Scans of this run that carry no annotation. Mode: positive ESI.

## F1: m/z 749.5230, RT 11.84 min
++++ [>60%]:
64.9818, 272.8798, 358.2721, 402.3340, 513.1006, 550.3556, 731.4689
+++ [25-60%]:
103.0725, 117.0987, 141.9172, 186.1209, 231.1014, 343.9732, 397.2717, 496.8938, 502.1740, 527.3287, 534.2892, 535.2180, 550.6495, 579.3698, 604.1346, 611.1672, 621.1954, 633.4537, 648.4178, 663.1823, 668.3944

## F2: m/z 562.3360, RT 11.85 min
++++ [>60%]:
407.2908, 439.8200
+++ [25-60%]:
89.0604, 107.9727, 117.0923, 142.0897, 151.1470, 224.9050, 250.2591, 265.1391, 301.2250, 369.0471, 374.3028, 381.3030, 421.2908, 455.8267, 490.3669, 502.9622, 522.9323, 543.6734

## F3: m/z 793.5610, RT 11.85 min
++++ [>60%]:
793.5610
++ [5-25%]:
537.3361, 633.2654, 732.4521, 760.5094
+ [<5%]:
120.0409, 131.0665, 195.1152, 239.1416, 240.8417, 332.2085, 383.3075, 395.8264, 549.3674, 564.2767, 591.8278, 607.0231, 667.4067, 695.5593, 709.4053, 726.3954, 754.4517, 760.4849

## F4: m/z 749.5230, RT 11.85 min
++++ [>60%]:
254.1471, 715.9788
+++ [25-60%]:
185.1291, 265.8707, 428.2214, 448.3934, 478.2612, 520.8553, 547.3792, 551.7641, 554.8715, 572.9625, 599.5040, 622.1090, 659.8950, 710.4467, 715.4902, 716.4725

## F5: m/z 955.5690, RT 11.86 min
++++ [>60%]:
955.5636
++ [5-25%]:
488.5002, 508.1544, 828.9796, 924.0677
+ [<5%]:
213.0652, 581.0259, 616.0543, 628.8444, 711.4148, 735.4646, 748.4060, 870.3353, 873.0201, 911.5279

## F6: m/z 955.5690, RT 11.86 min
++++ [>60%]:
955.5657
+ [<5%]:
407.1951, 436.0256, 441.2784, 569.0142, 636.8885, 714.1259, 718.3246, 739.3614, 809.0074, 851.2724, 874.9399, 910.7165, 920.9657

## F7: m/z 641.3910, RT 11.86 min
++++ [>60%]:
283.0919, 604.4058, 609.0148
+++ [25-60%]:
136.1233, 166.0927, 168.9739, 216.9214, 216.9436, 243.1770, 278.1716, 358.3061, 363.2729, 415.2441, 443.0545, 481.2939, 510.9501, 510.9663, 514.3239, 514.4824, 570.3066, 581.5562, 600.0670, 619.3646

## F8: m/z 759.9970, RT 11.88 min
++++ [>60%]:
759.9948
++ [5-25%]:
133.0894, 367.0844, 447.1833, 489.1875, 502.3269, 548.3331, 625.8889, 643.5520, 724.4464, 742.5514, 745.6180
+ [<5%]:
354.2861, 593.2811, 650.4632, 723.4993

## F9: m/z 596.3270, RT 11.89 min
++++ [>60%]:
166.0946, 342.2983, 436.0765, 554.3765, 578.0422
+++ [25-60%]:
60.0545, 179.1129, 230.9122, 256.8324, 278.9784, 297.2557, 329.0024, 339.8533, 373.2281, 395.1814, 415.2406, 447.2864, 462.1239, 465.8869, 470.1612, 470.2633, 511.3395, 521.8412, 541.7502, 550.3650, 551.3345, 556.3455, 568.3125

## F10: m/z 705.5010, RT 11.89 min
++++ [>60%]:
564.5017
+++ [25-60%]:
180.0844, 564.5277, 665.4164, 666.3157
++ [5-25%]:
133.0836, 221.1465, 321.2578, 340.2911, 433.2346, 488.3763, 489.0653, 503.3086, 560.3535, 560.4697, 563.5077, 566.4288, 586.4223, 588.6390, 614.3885, 659.3721, 688.4797

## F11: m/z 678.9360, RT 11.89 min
++++ [>60%]:
147.1265
+++ [25-60%]:
305.8805, 419.8520, 436.1666, 455.8252, 461.8271, 481.4261, 507.2300, 520.9512, 548.8836, 574.3120, 607.4095, 618.3577, 651.0687, 660.4232, 661.4227, 671.8640

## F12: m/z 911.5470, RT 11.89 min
++++ [>60%]:
911.5336
++ [5-25%]:
839.7192
+ [<5%]:
185.2285, 233.9189, 321.1960, 490.2869, 495.2033, 504.1660, 565.0161, 585.1068, 587.3448, 738.7640, 768.7691, 776.9969, 817.5028, 829.9500, 830.9464, 870.6322

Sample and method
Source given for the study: cover crops
Preparation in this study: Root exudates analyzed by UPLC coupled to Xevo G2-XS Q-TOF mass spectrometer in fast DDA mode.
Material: root exudate
Data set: CoverCrop RootExudates LCMS/MS DDA
